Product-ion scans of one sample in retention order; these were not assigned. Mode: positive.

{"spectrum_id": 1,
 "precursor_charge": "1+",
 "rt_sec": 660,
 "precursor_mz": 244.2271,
 "peak_mz": [55.055, 57.070, 58.065, 62.060, 74.060, 81.069, 83.085, 90.974, 100.071, 107.962, 114.124, 116.140, 118.062, 128.141, 129.089, 130.064, 143.060, 148.120, 173.090, 184.076, 184.087, 198.222, 212.082, 216.113, 217.080, 227.081, 244.227],
 "height": [16, 1, 18, 1, 7, 1, 17, 3, 2, 7, 4, 3, 1, 23, 1, 1, 7, 1, 1, 1, 1, 31, 4, 5, 1, 1, 100]}

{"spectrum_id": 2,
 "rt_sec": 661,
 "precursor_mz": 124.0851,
 "peak_mz": [59.928, 59.943, 68.050, 68.058, 78.034, 80.049, 82.073, 83.060, 83.960, 96.041, 96.085, 104.072, 106.060, 107.056, 112.035, 117.834, 122.021, 124.085],
 "height": [2, 3, 2, 1, 2, 10, 2, 9, 1, 23, 2, 1, 1, 2, 15, 1, 1, 100]}

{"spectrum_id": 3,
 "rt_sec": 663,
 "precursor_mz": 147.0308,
 "peak_mz": [64.927, 91.052, 97.003, 105.065, 119.083, 122.016, 123.963, 124.013, 142.025, 147.031],
 "height": [5, 8, 2, 7, 8, 4, 15, 100, 9, 18]}

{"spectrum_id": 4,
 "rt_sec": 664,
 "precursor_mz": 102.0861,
 "peak_mz": [56.050, 56.965, 57.070, 58.065, 59.073, 60.045, 60.081, 60.958, 61.008, 70.013, 72.045, 72.081, 74.060, 74.097, 79.018, 84.043, 84.080, 85.027, 87.066, 88.021, 97.003, 102.086],
 "height": [1, 25, 1, 21, 1, 2, 1, 1, 1, 4, 1, 1, 5, 3, 14, 1, 1, 1, 8, 7, 1, 100]}

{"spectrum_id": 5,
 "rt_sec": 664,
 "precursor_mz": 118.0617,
 "peak_mz": [53.039, 58.065, 59.073, 62.074, 72.081, 76.933, 91.052, 95.046, 100.108, 118.062],
 "height": [8, 90, 100, 4, 8, 3, 5, 4, 15, 39]}

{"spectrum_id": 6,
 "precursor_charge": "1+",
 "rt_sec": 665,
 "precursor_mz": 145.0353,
 "peak_mz": [62.929, 75.995, 78.997, 84.958, 86.059, 86.095, 97.003, 99.040, 104.004, 105.065, 117.067, 121.964, 122.017, 128.105, 145.035],
 "height": [11, 2, 4, 4, 3, 10, 5, 3, 2, 3, 3, 35, 100, 2, 14]}

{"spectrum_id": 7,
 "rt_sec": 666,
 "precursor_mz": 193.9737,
 "peak_mz": [58.065, 107.044, 135.043, 162.055],
 "height": [26, 9, 100, 2]}

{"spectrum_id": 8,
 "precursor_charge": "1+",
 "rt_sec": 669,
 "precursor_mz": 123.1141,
 "peak_mz": [55.055, 57.070, 67.054, 79.054, 81.069, 95.082, 123.114],
 "height": [3, 3, 12, 7, 100, 9, 19]}

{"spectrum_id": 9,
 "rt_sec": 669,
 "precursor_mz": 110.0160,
 "peak_mz": [67.054, 68.050, 68.058, 77.999, 80.058, 82.065, 82.073, 83.060, 87.002, 90.945, 92.047, 96.006, 104.999, 110.016],
 "height": [6, 2, 9, 17, 5, 13, 8, 4, 100, 2, 5, 14, 3, 3]}

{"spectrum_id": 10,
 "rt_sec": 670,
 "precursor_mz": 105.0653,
 "peak_mz": [53.039, 58.065, 59.069, 60.081, 61.078, 61.084, 79.054, 81.033, 95.046, 103.049, 105.065],
 "height": [8, 1, 2, 5, 1, 8, 28, 1, 5, 16, 100]}

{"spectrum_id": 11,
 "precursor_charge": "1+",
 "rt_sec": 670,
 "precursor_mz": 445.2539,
 "peak_mz": [60.081, 67.054, 69.070, 70.065, 72.081, 73.047, 79.054, 81.069, 84.080, 86.095, 91.055, 93.066, 95.082, 105.065, 107.081, 119.083, 121.098, 123.114, 124.998, 147.117, 165.127, 184.073, 245.113, 261.128, 263.123, 286.139, 359.029, 407.237, 425.248, 445.257],
 "height": [2, 3, 2, 2, 3, 2, 2, 9, 2, 13, 4, 2, 5, 5, 2, 2, 2, 7, 4, 5, 2, 25, 100, 4, 12, 2, 3, 22, 12, 2]}

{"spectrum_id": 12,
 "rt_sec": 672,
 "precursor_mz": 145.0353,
 "peak_mz": [62.929, 72.012, 72.045, 78.997, 84.958, 86.095, 91.052, 97.003, 99.040, 103.950, 105.065, 115.051, 117.066, 121.963, 122.017, 128.105, 130.077, 140.030, 145.035],
 "height": [10, 2, 2, 4, 6, 11, 7, 7, 2, 3, 15, 3, 13, 32, 100, 5, 10, 2, 10]}

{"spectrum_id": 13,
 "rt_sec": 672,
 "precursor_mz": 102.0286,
 "peak_mz": [56.050, 56.965, 57.070, 58.065, 59.073, 60.045, 60.081, 60.958, 70.013, 72.081, 74.060, 74.097, 79.018, 84.080, 85.027, 87.066, 88.021, 97.003, 97.024],
 "height": [4, 100, 5, 64, 3, 8, 3, 3, 13, 2, 19, 15, 59, 3, 6, 31, 28, 5, 2]}

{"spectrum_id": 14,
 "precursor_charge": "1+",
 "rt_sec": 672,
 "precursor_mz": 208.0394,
 "peak_mz": [56.965, 57.070, 58.065, 81.069, 84.958, 91.052, 99.040, 100.043, 102.965, 105.065, 107.044, 120.078, 120.978, 125.984, 134.059, 143.997, 148.076, 149.060, 150.099, 162.007, 162.091, 165.046, 166.086, 167.013, 174.051, 180.102, 185.049, 185.059, 190.123, 202.962, 203.059],
 "height": [9, 6, 3, 2, 100, 4, 5, 3, 13, 54, 6, 5, 2, 19, 2, 25, 17, 33, 3, 2, 3, 9, 2, 4, 4, 2, 15, 3, 3, 2, 15]}

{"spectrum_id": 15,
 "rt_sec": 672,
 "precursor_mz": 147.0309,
 "peak_mz": [55.055, 64.928, 67.054, 69.070, 79.054, 81.069, 91.052, 93.066, 103.049, 105.065, 117.067, 119.083, 123.962, 124.013, 145.101, 147.031],
 "height": [8, 2, 5, 3, 5, 4, 32, 4, 2, 100, 5, 80, 3, 44, 5, 2]}

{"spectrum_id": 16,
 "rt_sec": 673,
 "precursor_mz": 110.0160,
 "peak_mz": [65.039, 67.042, 67.054, 68.058, 75.997, 77.999, 82.065, 82.073, 87.002, 90.945, 92.047, 93.041, 96.006, 99.090, 105.946, 110.016],
 "height": [3, 4, 4, 5, 2, 20, 13, 6, 100, 2, 3, 2, 12, 2, 2, 3]}

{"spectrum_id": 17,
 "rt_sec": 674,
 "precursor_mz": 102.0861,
 "peak_mz": [56.050, 56.965, 57.070, 58.065, 60.045, 60.081, 60.958, 70.013, 72.044, 72.081, 74.060, 74.097, 79.018, 84.080, 85.027, 87.066, 88.021, 97.003, 102.086],
 "height": [2, 35, 2, 18, 3, 1, 1, 5, 1, 1, 7, 4, 24, 1, 2, 11, 10, 1, 100]}

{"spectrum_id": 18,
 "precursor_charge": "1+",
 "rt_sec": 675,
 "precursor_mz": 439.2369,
 "peak_mz": [56.965, 71.952, 72.960, 86.095, 124.998, 184.073, 221.085, 239.096, 245.113, 257.106, 262.111, 275.117, 280.122, 298.133, 439.237],
 "height": [22, 4, 3, 5, 2, 10, 4, 65, 3, 100, 6, 31, 17, 3, 15]}

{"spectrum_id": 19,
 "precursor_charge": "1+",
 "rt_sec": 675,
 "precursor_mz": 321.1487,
 "peak_mz": [55.055, 56.965, 64.978, 69.070, 70.065, 71.952, 72.081, 72.960, 79.054, 81.069, 84.080, 86.095, 91.052, 93.066, 95.046, 105.065, 107.081, 119.083, 184.073, 184.889, 207.099, 221.085, 239.095, 257.106, 262.111, 275.117, 280.122, 298.133, 303.205],
 "height": [3, 25, 2, 2, 2, 5, 3, 6, 2, 4, 3, 5, 4, 3, 4, 3, 3, 2, 7, 2, 5, 2, 55, 100, 5, 35, 12, 3, 7]}

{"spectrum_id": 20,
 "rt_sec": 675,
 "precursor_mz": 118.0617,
 "peak_mz": [53.039, 58.065, 59.073, 62.075, 72.081, 74.097, 91.052, 95.046, 100.108, 118.062],
 "height": [15, 88, 100, 3, 12, 3, 5, 8, 14, 59]}

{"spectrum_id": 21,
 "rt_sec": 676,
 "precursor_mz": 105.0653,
 "peak_mz": [51.023, 53.039, 58.065, 59.069, 60.081, 61.084, 63.000, 79.054, 81.033, 95.046, 103.049, 105.065],
 "height": [1, 7, 1, 6, 13, 20, 1, 28, 1, 6, 17, 100]}

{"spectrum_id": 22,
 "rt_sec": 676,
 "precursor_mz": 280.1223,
 "peak_mz": [56.965, 71.952, 72.960, 85.027, 110.971, 118.062, 160.076, 221.085, 239.095, 257.106, 262.112, 275.117, 280.122],
 "height": [51, 9, 7, 4, 3, 38, 2, 5, 72, 100, 7, 29, 10]}

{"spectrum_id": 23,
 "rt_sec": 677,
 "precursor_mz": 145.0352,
 "peak_mz": [60.987, 62.929, 78.997, 84.959, 86.000, 86.095, 91.052, 97.003, 98.999, 103.950, 105.065, 117.067, 121.964, 122.017, 128.105, 130.077, 140.030, 145.035],
 "height": [4, 8, 2, 5, 2, 11, 2, 5, 2, 2, 4, 4, 36, 100, 3, 5, 2, 7]}

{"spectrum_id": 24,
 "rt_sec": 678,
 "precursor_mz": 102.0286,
 "peak_mz": [56.050, 56.965, 57.070, 58.065, 59.073, 60.045, 60.081, 60.958, 70.013, 72.081, 74.060, 74.097, 79.018, 84.080, 85.027, 87.066, 88.021, 91.025, 97.003, 97.024],
 "height": [5, 100, 4, 81, 3, 8, 2, 2, 18, 4, 23, 19, 62, 8, 5, 39, 32, 2, 3, 2]}

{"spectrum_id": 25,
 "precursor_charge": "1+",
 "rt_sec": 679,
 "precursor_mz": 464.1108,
 "peak_mz": [53.039, 69.034, 81.033, 85.027, 86.095, 97.024, 98.980, 105.029, 109.024, 118.062, 127.037, 136.076, 156.081, 184.073, 184.076, 207.005, 225.016, 226.086, 243.097, 244.097, 249.076],
 "height": [2, 6, 6, 9, 5, 3, 5, 100, 3, 12, 3, 4, 3, 8, 4, 3, 20, 2, 4, 3, 5]}

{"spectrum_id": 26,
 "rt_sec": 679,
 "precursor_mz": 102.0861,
 "peak_mz": [56.050, 56.965, 57.070, 58.065, 59.073, 60.045, 60.081, 60.958, 70.013, 72.045, 72.081, 74.060, 74.097, 79.018, 84.043, 84.080, 85.027, 87.066, 88.021, 97.003, 102.086],
 "height": [2, 29, 1, 22, 1, 3, 1, 1, 5, 1, 1, 6, 4, 17, 1, 1, 1, 11, 6, 1, 100]}

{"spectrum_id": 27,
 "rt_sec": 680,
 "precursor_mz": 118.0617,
 "peak_mz": [53.039, 58.065, 59.073, 62.074, 72.081, 76.933, 91.052, 95.046, 100.108, 118.062],
 "height": [17, 91, 100, 6, 11, 5, 8, 9, 17, 71]}

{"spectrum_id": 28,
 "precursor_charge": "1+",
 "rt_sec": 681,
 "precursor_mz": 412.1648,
 "peak_mz": [57.034, 59.049, 69.034, 69.070, 72.081, 85.027, 86.095, 87.042, 124.998, 134.045, 182.049, 184.073, 194.049, 250.112, 308.186, 412.165],
 "height": [4, 5, 2, 6, 3, 3, 8, 6, 4, 2, 100, 17, 30, 77, 2, 54]}

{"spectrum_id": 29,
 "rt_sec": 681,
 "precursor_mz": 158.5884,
 "peak_mz": [53.039, 55.055, 55.935, 56.002, 56.965, 70.958, 72.937, 76.933, 82.017, 88.966, 89.937, 90.945, 90.974, 91.020, 95.046, 95.082, 100.071, 102.086, 105.040, 106.049, 107.946, 113.960, 115.003, 115.056, 117.956, 124.063, 125.959, 128.949, 133.069, 135.945, 135.970, 138.075, 141.000, 146.961, 147.080, 153.956],
 "height": [11, 7, 41, 3, 12, 2, 10, 8, 9, 5, 4, 7, 20, 6, 8, 3, 3, 3, 3, 6, 4, 3, 4, 80, 17, 100, 3, 27, 14, 15, 3, 4, 6, 12, 3, 8]}

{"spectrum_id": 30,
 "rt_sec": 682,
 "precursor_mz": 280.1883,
 "peak_mz": [56.965, 69.034, 85.027, 86.095, 91.052, 102.050, 104.102, 118.062, 130.064, 146.096, 160.076, 168.048, 169.056, 220.097, 221.019, 239.095, 257.106, 275.116, 280.188],
 "height": [9, 2, 8, 2, 3, 2, 2, 84, 4, 2, 4, 2, 2, 2, 2, 13, 20, 6, 100]}

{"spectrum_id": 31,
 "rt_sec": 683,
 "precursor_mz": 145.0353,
 "peak_mz": [60.987, 62.929, 75.026, 78.997, 84.958, 86.059, 86.095, 91.052, 97.003, 99.040, 103.950, 105.065, 108.069, 115.051, 117.066, 121.963, 122.017, 128.060, 128.105, 129.068, 130.077, 143.086, 145.035],
 "height": [2, 14, 2, 4, 8, 4, 9, 8, 6, 2, 3, 24, 2, 2, 16, 37, 100, 2, 4, 3, 15, 5, 9]}

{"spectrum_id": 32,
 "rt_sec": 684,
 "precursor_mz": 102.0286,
 "peak_mz": [56.050, 56.965, 57.070, 58.065, 59.073, 60.045, 60.081, 60.958, 70.013, 72.045, 72.081, 74.060, 74.097, 79.018, 84.043, 84.080, 85.027, 87.066, 88.021, 97.003],
 "height": [6, 100, 4, 89, 5, 8, 4, 3, 14, 3, 5, 22, 14, 57, 3, 6, 4, 34, 30, 4]}

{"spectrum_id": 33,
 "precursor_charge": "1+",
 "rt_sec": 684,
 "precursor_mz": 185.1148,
 "peak_mz": [57.070, 58.943, 67.054, 69.070, 70.065, 74.938, 75.945, 81.069, 84.958, 92.945, 93.033, 93.066, 95.082, 98.957, 102.951, 102.965, 105.065, 107.081, 111.076, 113.960, 114.953, 115.961, 116.969, 117.976, 125.984, 132.966, 133.974, 139.988, 140.996, 143.959, 143.997, 148.962, 155.983, 161.970, 162.007, 185.115],
 "height": [3, 4, 2, 3, 4, 6, 2, 2, 37, 2, 3, 4, 2, 4, 2, 3, 2, 2, 3, 2, 41, 24, 44, 19, 5, 17, 5, 7, 4, 6, 5, 2, 2, 16, 4, 100]}

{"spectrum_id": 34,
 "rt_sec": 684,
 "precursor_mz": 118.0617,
 "peak_mz": [53.039, 58.065, 59.073, 62.073, 72.081, 91.052, 95.046, 100.108, 118.062],
 "height": [9, 89, 100, 5, 7, 3, 8, 14, 39]}

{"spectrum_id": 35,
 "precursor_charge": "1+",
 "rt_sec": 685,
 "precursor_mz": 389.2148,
 "peak_mz": [59.049, 70.065, 86.095, 97.022, 124.998, 125.056, 155.068, 184.073, 243.121, 285.167, 301.163, 343.209, 389.215],
 "height": [1, 1, 2, 1, 1, 2, 1, 3, 1, 4, 1, 11, 100]}

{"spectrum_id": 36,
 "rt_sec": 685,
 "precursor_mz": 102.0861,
 "peak_mz": [56.050, 56.965, 57.070, 58.065, 59.073, 60.045, 60.081, 60.958, 70.013, 72.044, 72.081, 74.060, 74.097, 79.018, 84.043, 84.080, 85.027, 87.066, 88.021, 97.003, 97.987, 102.086],
 "height": [2, 24, 1, 20, 1, 2, 1, 1, 4, 1, 1, 5, 4, 13, 1, 1, 1, 8, 7, 1, 1, 100]}

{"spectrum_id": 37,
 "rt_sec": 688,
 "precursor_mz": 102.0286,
 "peak_mz": [56.050, 56.965, 57.070, 58.065, 59.073, 60.045, 60.081, 60.958, 70.013, 72.081, 74.060, 74.097, 79.018, 84.043, 84.080, 85.027, 87.066, 88.021, 97.003],
 "height": [6, 100, 4, 80, 3, 10, 2, 3, 15, 4, 20, 17, 56, 3, 7, 4, 30, 32, 3]}

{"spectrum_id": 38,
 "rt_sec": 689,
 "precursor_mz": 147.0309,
 "peak_mz": [59.952, 64.928, 73.029, 78.997, 79.054, 91.052, 97.003, 105.065, 117.066, 119.083, 122.017, 123.963, 124.013, 142.026, 147.031],
 "height": [2, 4, 2, 2, 2, 16, 2, 35, 3, 28, 4, 12, 100, 8, 12]}

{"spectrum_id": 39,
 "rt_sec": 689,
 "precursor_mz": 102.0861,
 "peak_mz": [56.050, 56.965, 57.070, 58.065, 59.073, 60.045, 60.081, 61.008, 70.013, 72.045, 72.081, 74.060, 74.097, 79.018, 84.043, 84.080, 85.027, 85.063, 87.066, 88.021, 97.003, 102.086],
 "height": [2, 24, 1, 21, 1, 2, 1, 1, 4, 1, 1, 5, 4, 13, 1, 1, 1, 1, 9, 7, 1, 100]}

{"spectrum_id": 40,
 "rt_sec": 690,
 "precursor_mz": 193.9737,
 "peak_mz": [58.065, 107.044, 135.043],
 "height": [25, 7, 100]}

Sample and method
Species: Caenorhabditis elegans
Acquired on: Q Exactive HF
This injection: material: worm body (endo-metabolome); method: positive ion mode; genotype: cest-33 mutant
Study: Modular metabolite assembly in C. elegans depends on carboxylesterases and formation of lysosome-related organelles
